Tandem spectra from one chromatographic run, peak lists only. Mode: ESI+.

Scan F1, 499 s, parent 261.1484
strong (>30%): 98.9764 140.0029
medium (5-30%): 159.0391 160.0354 159.9996 99.9776 201.0257 200.0557 226.1392 141.0023 242.9821 152.1057 200.9917 226.1144 203.1364 201.0657 109.0667 158.9961

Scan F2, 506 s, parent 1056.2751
strong (>30%): 1056.2755
medium (5-30%): 371.0998 355.0692 445.1177 429.0876
weak (<5%): 281.0486 341.0187 519.1365 266.9979 503.0952 415.0382 297.0803 1052.9338 223.0646

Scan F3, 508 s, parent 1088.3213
strong (>30%): 1088.3214
medium (5-30%): 1039.2750 355.0663 371.1031
weak (<5%): 503.1081 429.0924 577.1115 237.0797 341.0204 356.0737 505.1006 281.0482 221.0846 445.1363 431.0842 372.1122 1039.2130 445.1062

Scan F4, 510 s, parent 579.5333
strong (>30%): 301.1403 579.5317

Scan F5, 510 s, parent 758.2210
strong (>30%): 758.2186 503.1053 281.0502 429.0873 355.0695 341.0172
medium (5-30%): 415.0360 221.0838 147.0652 207.0319 326.9656 295.1025 266.9986 741.1931
weak (<5%): 755.8041 475.0027 369.1215 400.9842

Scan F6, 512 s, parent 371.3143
strong (>30%): 129.0537 356.2265 268.9743 111.0441 147.0702 266.9900 355.0639 354.3303 354.3515
medium (5-30%): 59.0617 241.1857 88.1094 101.0599 164.9505 59.0714 102.1304 354.3116 285.1591

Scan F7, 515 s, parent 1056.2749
strong (>30%): 1056.2729
medium (5-30%): 371.1006 445.1190 355.0697 429.0879 341.0175
weak (<5%): 281.0504 519.1364 503.1052 297.0800 266.9988 223.0628 1052.9028 415.0349 593.1558

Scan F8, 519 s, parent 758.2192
strong (>30%): 758.2194
medium (5-30%): 281.0509 503.1042 429.0890 341.0179
weak (<5%): 355.0699 415.0372 221.0834 147.0652 207.0319 326.9641 295.1019 741.1925 755.8095 266.9987

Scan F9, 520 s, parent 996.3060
strong (>30%): 996.3029
medium (5-30%): 371.1016 445.1189 355.0695 429.0899
weak (<5%): 341.0172 281.0495 519.1364 503.1147 297.0807 266.9986 593.1733 913.5048 993.1940 223.0647

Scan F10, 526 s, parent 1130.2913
strong (>30%): 1130.2966
medium (5-30%): 371.0995 445.1195 355.0675 429.0915
weak (<5%): 341.0179 519.1392 281.0518 503.1100 415.0356 266.9969 503.0856 1126.6714

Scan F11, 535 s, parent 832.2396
strong (>30%): 832.2374 355.0698
medium (5-30%): 281.0513 503.1068 429.0888 221.0841 415.0363 341.0179 577.1253
weak (<5%): 266.9989 815.2128 295.1030 207.0319 400.9844 147.0654 489.0526 829.5858 326.9659

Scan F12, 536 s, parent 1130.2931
strong (>30%): 1130.2919
medium (5-30%): 371.1008 445.1193 355.0698 429.0872
weak (<5%): 341.0179 519.1346 281.0508 503.1074 266.9983 297.0835 223.0636

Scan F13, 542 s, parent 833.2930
strong (>30%): 355.0699 356.0709 281.0512
medium (5-30%): 221.0842 504.1069 282.0517 430.0893 429.0884 503.1065 341.0178 415.0347 416.0353 578.1259 222.0846 816.2133 342.0184 266.9978 147.0653

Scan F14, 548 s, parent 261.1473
strong (>30%): 98.9760 159.9990
medium (5-30%): 201.0260 54.9896 109.1020 226.1928 140.0063 99.9830

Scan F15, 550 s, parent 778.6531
strong (>30%): 743.6211 778.6575
medium (5-30%): 473.3262 761.6326 221.0467 725.6099 713.5677
weak (<5%): 237.0396 731.5740 461.2861 193.0161 489.3261 760.6478 209.0107 461.3057

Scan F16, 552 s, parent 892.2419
strong (>30%): 892.2418
medium (5-30%): 429.0882 355.0677
weak (<5%): 281.0535 341.0197 221.0851 857.7116 415.0328 503.1096 827.6668 207.0362 832.5421 873.1910 369.1346 575.3642 400.9853 267.0016 147.0665

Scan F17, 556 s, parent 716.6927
strong (>30%): 716.6863
medium (5-30%): 59.0630 699.5912
weak (<5%): 609.2502 699.5640 681.4935

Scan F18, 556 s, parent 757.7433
strong (>30%): 757.7404 697.5841
medium (5-30%): 337.2475 100.1111 338.2443 696.5702 696.5988
weak (<5%): 415.0335 697.6406 397.2968 83.0859 503.0985 755.2208 281.0449 681.6059 503.1295 341.0133 695.3657

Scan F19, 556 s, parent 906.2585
strong (>30%): 906.2535 429.0870 355.0692
medium (5-30%): 341.0173 281.0507 221.0842 503.1059 889.2296 295.1024 415.0359
weak (<5%): 207.0323 266.9985 651.1419 400.9841 577.1247 489.0531 369.1212 147.0656

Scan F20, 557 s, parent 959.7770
strong (>30%): 681.6188 959.7744 680.6141
medium (5-30%): 301.1402 302.1427
weak (<5%): 664.4468 71.0617

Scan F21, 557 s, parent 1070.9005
strong (>30%): 1070.8929 680.6135 413.2638
medium (5-30%): 663.4510

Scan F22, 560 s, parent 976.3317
strong (>30%): 976.3176
medium (5-30%): 88.1139 911.4818
weak (<5%): 86.0725 923.5208 88.0773 916.5466 941.5431 916.4296 940.5676 680.6232 911.5402 659.2182 929.4932 821.5010 916.0608 680.6008 916.4633

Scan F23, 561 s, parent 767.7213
strong (>30%): 767.7248 355.0692 371.0998 281.0507
medium (5-30%): 223.0625 341.0168 429.0853 356.0694 297.0798 372.1013 682.6258 445.1110 266.9971 446.1178 207.0310 430.0880 503.1056 282.0520

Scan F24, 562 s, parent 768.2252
strong (>30%): 768.2204 355.0677 371.0985 281.0486
medium (5-30%): 356.0658 223.0616 429.0864 372.1007 445.1164 341.0165 297.0807 430.0893 373.0985 357.0671 282.0535 266.9966 446.1226 431.0876

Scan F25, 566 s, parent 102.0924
strong (>30%): 60.0468 102.0914 60.0833
weak (<5%): 58.0684 74.0985

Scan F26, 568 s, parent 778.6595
strong (>30%): 743.6140 778.6556
medium (5-30%): 473.3275 761.6294 221.0469 725.6130 461.2907
weak (<5%): 491.3387 760.6482 489.3251 237.0426 193.0168 713.5742 701.5845 731.5761

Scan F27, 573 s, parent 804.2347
strong (>30%): 804.2344 371.1007 413.2646 355.0713 414.2693
medium (5-30%): 281.0477 341.0233 223.0631 297.0786 503.1112 429.0977 445.1148 744.4548 372.0947 500.6845 499.6865 445.1329 429.0736

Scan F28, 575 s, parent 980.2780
strong (>30%): 980.2725 429.0868 503.1053
medium (5-30%): 355.0690 281.0503 341.0168 221.0839 963.2485 415.0357 295.1026
weak (<5%): 369.1212 207.0318 147.0651 977.1466 266.9984 725.1618 489.0533 400.9845

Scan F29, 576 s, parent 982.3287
strong (>30%): 429.0894 505.1066 431.0880 281.0518 355.0705 503.1079 430.0911 504.1086 965.2512 221.0850 357.0690 356.0713 341.0184 282.0520 283.0492
medium (5-30%): 343.0165 415.0375 342.0195

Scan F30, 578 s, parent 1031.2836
strong (>30%): 1031.2899
medium (5-30%): 936.5458 936.5939 996.6455
weak (<5%): 1014.6657 371.0991 996.6760 966.5782 966.6087 355.0765 374.1096 954.5340 373.1034 69.0454 833.4999 971.5567 936.4822 924.5005

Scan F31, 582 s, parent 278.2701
strong (>30%): 149.0230 158.0117
medium (5-30%): 205.0849 98.9759 218.0645 243.1220 218.0302
weak (<5%): 107.9660 243.1592 217.8650 261.1500 261.2458 222.1099 218.0479 121.0312 199.1678

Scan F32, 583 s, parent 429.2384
strong (>30%): 429.2402
medium (5-30%): 295.1953
weak (<5%): 59.0680 341.0232 88.1144 371.1623 383.3393 369.1449 247.0826 368.9456 95.0886

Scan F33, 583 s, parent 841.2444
strong (>30%): 841.2471 355.0696 371.0971
medium (5-30%): 429.0922 341.0119 281.0496 445.1237 503.0974 281.0647 267.0020 783.6041 207.0317 764.5260 737.4446 445.1057 776.5477 763.5154 445.1414

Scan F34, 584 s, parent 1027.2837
strong (>30%): 1027.2832
medium (5-30%): 371.0996 355.0704 445.1163 429.0869 341.0134
weak (<5%): 281.0534 223.0627 593.1586 372.1098 967.4277 59.0623 356.0768 221.0788 519.1682 297.0766 207.0373 997.5355

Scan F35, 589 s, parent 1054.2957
strong (>30%): 1054.2919
medium (5-30%): 355.0685 429.0870 503.1054 281.0500 1037.2671 221.0834 577.1241 341.0170
weak (<5%): 415.0355 295.1023 369.1207 207.0312 1050.9286 147.0647 266.9982 489.0521 799.1767

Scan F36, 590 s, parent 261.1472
strong (>30%): 98.9748 140.0013 159.9974 201.0578
medium (5-30%): 160.0357 201.0774 158.9876 242.9718 242.9850 242.9498 159.0317 244.1117 201.0022 88.1151 155.1088 99.9811 141.0024 124.0238

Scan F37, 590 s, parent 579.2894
strong (>30%): 301.1408
medium (5-30%): 579.2913

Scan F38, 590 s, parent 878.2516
strong (>30%): 878.2544 355.0683 371.1023 445.1201 429.0881
medium (5-30%): 281.0501 341.0157 267.0012 223.0608 297.0801 207.0323 503.1028
weak (<5%): 519.1503 221.0800 356.0674 503.1221 415.0353 147.0651

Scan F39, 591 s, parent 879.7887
strong (>30%): 355.0711 371.0999 356.0670 281.0504 372.1040 429.0862 445.1159
medium (5-30%): 341.0179 357.0687 430.0862 446.1220 223.0631 503.1091 373.0963 297.0821 282.0521 342.0205 431.0872

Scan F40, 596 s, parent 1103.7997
strong (>30%): 1103.7954
medium (5-30%): 371.1017 355.0675 445.1169 372.1007 429.0867
weak (<5%): 356.0693 373.0992 446.1190 447.1164 281.0526 357.0673 341.0190 431.0842 430.0885 342.0176 297.0781 358.0688

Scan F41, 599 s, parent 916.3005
strong (>30%): 355.0691 371.0995 429.0868 281.0496 445.1189 356.0702 341.0175 372.1016
medium (5-30%): 430.0890 446.1192 357.0681 373.0988 266.9990 297.0820 223.0634 503.1061 342.0172 431.0871

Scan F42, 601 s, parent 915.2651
strong (>30%): 915.2633 355.0685 371.1008 429.0866
medium (5-30%): 281.0511 445.1172 341.0174 266.9969 503.1096 297.0764 223.0619 207.0313 356.0722
weak (<5%): 221.0836 519.1400 430.0868 415.0412 372.1047

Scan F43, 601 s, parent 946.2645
strong (>30%): 946.2573 355.0698 371.0998
medium (5-30%): 429.0862 445.1219 281.0501 356.0711 341.0189 372.1027 446.1147 430.0867 357.0652 503.0988 266.9979 431.0892 297.0817 447.1207 282.0549

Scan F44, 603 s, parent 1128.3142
strong (>30%): 1128.3121
medium (5-30%): 429.0871 355.0691 503.1061 1111.2882 281.0505 221.0837 341.0174 295.1026
weak (<5%): 577.1246 369.1216 415.0356 651.1426 207.0318 1124.7097 1095.2556 147.0649 489.0548

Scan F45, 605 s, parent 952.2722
strong (>30%): 952.2698 355.0688 371.1004 429.0871 445.1173
medium (5-30%): 281.0501 341.0160 503.1026 297.0809 266.9987 223.0633
weak (<5%): 519.1362 372.1011 356.0689 221.0837 207.0317 446.1203 415.0356

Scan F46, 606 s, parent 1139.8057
strong (>30%): 1139.8086
medium (5-30%): 371.0990 355.0682 445.1165 429.0895 446.1186 341.0200 373.0934 281.0530 372.0976 356.0685 430.0929
weak (<5%): 503.0970 372.1199 577.1254 357.0817 266.9914 223.0620

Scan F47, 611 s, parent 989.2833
strong (>30%): 989.2806 371.1008 355.0695 445.1190
medium (5-30%): 429.0882 281.0499 341.0166 503.1059 297.0821 266.9985
weak (<5%): 223.0627 519.1362 372.1013 356.0710 430.0868 446.1189 221.0840 207.0319

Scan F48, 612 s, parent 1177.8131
strong (>30%): 1177.8171
medium (5-30%): 371.1004 355.0684 372.0984 1124.6915 373.0977 356.0760 445.1154
weak (<5%): 342.0197 357.0687 447.1163 281.0508 429.0848 341.0202 430.0878 899.6805 519.1441 282.0523

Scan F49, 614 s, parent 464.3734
strong (>30%): 464.3744 74.0974
medium (5-30%): 447.1147 431.0898 343.0135 341.0178 223.0651 207.0320 447.0956 447.4097
weak (<5%): 88.1136 431.1036 429.2422 147.0695 429.0859 436.4554 391.2721 171.1471

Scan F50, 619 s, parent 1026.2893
strong (>30%): 1026.2880 371.1009 355.0695
medium (5-30%): 445.1199 429.0878 281.0509 341.0179 503.1064
weak (<5%): 297.0821 266.9995 519.1396 372.1016 223.0623 356.0703 446.1181 430.0887 221.0831 415.0337

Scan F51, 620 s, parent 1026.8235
strong (>30%): 371.1004 355.0689 445.1201 429.0878
medium (5-30%): 281.0504 341.0177 372.1015 356.0703 446.1194 430.0885 503.1051 266.9980 297.0831 519.1412 223.0632 342.0183 282.0500 504.1108

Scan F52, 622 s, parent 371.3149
strong (>30%): 355.0674 371.3143 266.9983 129.0542
medium (5-30%): 268.9769 111.0454 147.0651 59.0632 250.9699 281.0550 73.0488 101.0604 354.3318 241.1775 166.9507 259.1833 88.1135 259.2006

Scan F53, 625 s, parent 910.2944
strong (>30%): 910.3002
medium (5-30%): 606.8430 607.8483 608.8585 605.8397 609.8651 610.8713 611.8762
weak (<5%): 612.8834 613.8906 604.8344

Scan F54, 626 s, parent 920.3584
strong (>30%): 615.8964 614.8933 613.8901
medium (5-30%): 616.8997
weak (<5%): 612.8839 917.4103

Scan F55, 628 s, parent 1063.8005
strong (>30%): 1063.7997
medium (5-30%): 371.0999 355.0689 445.1226 429.0869 281.0483 341.0193 372.1023 503.1080 356.0714 921.3071
weak (<5%): 446.1213 430.0876 282.0508 519.1371 297.0869 577.1251 922.3143

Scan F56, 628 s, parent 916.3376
strong (>30%): 916.3364 611.8778 612.8842
medium (5-30%): 613.8897 610.8700
weak (<5%): 614.8939

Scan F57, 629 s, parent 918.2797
strong (>30%): 613.8898
medium (5-30%): 614.8957 612.8846

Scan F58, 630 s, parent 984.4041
strong (>30%): 984.3957
medium (5-30%): 924.3071 613.8856 88.1125
weak (<5%): 926.3060 355.0611 918.2892 283.0455 614.8779 519.1353 343.0103 431.0819 505.0934 357.0601 358.0614 341.0141 924.4877 429.0992

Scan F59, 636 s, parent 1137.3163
strong (>30%): 1137.3159 371.0988 355.0687
medium (5-30%): 445.1188 429.0875 341.0170 281.0510 503.1050
weak (<5%): 519.1375 266.9983 297.0825 372.0998 221.0841 415.0351 356.0707 223.0632 430.0889 446.1205

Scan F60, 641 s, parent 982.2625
strong (>30%): 982.2715
medium (5-30%): 355.0708 371.1014 429.0870 281.0529 445.1202
weak (<5%): 372.1021 356.0746 341.0190 503.1099 431.0849 430.0891 357.0707 505.1059 267.0012 446.1187 297.0812 373.0994

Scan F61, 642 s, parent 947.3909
strong (>30%): 947.3864
medium (5-30%): 643.9335 642.9286 611.8821 644.9420 612.8808
weak (<5%): 610.8722 645.9582 641.9113 646.9506 645.9237 609.8550 613.8954

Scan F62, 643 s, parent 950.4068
strong (>30%): 950.4072 645.9478
medium (5-30%): 613.8898
weak (<5%): 644.9390 646.9457 614.8938 612.8872

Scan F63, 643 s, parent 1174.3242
strong (>30%): 1174.3307
medium (5-30%): 371.1006 355.0685 429.0869 445.1161 281.0500 341.0148
weak (<5%): 519.1453 266.9957 503.1117 297.0813 446.1241 223.0594 430.1037 221.0808 341.0252 207.0324 372.0978

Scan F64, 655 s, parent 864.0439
strong (>30%): 743.4406 579.5271 579.5713 828.8012 846.7288 743.4753 786.6630
medium (5-30%): 846.8376 744.6399 221.0536

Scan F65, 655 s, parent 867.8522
strong (>30%): 580.5364 579.5331
weak (<5%): 253.2516

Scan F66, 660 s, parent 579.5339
strong (>30%): 579.5325 301.1403
weak (<5%): 253.2512

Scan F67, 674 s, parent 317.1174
strong (>30%): 317.1152
medium (5-30%): 256.9615 300.2646
weak (<5%): 257.2601 235.1223 89.1160 282.2272 282.2604 102.0890

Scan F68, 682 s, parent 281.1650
strong (>30%): 151.0277 150.0263 149.0227 281.1646
medium (5-30%): 207.0897 206.0897
weak (<5%): 205.0852 122.0317 121.0278 123.0330

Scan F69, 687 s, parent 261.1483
strong (>30%): 201.0576 141.0072 159.0307 160.0363 158.9939 98.9762 200.9195 160.9884 124.1138 208.1038
medium (5-30%): 242.9634 200.9395 160.0112

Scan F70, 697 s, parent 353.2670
strong (>30%): 74.0977
medium (5-30%): 75.1014 248.9767 292.9749 226.9973
weak (<5%): 293.0647 335.2931 88.1161 336.1358 118.9692 292.8532 292.9225 232.9787 280.0992 293.1887 335.1873 149.0213 295.2004

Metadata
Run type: standard
Material: lipid standards
Method: QTOF positive mode
Title: Metabolomics Workbench ST000722 - GNPS - Metabolomics of Diapause in Aedes albopictus
Keywords: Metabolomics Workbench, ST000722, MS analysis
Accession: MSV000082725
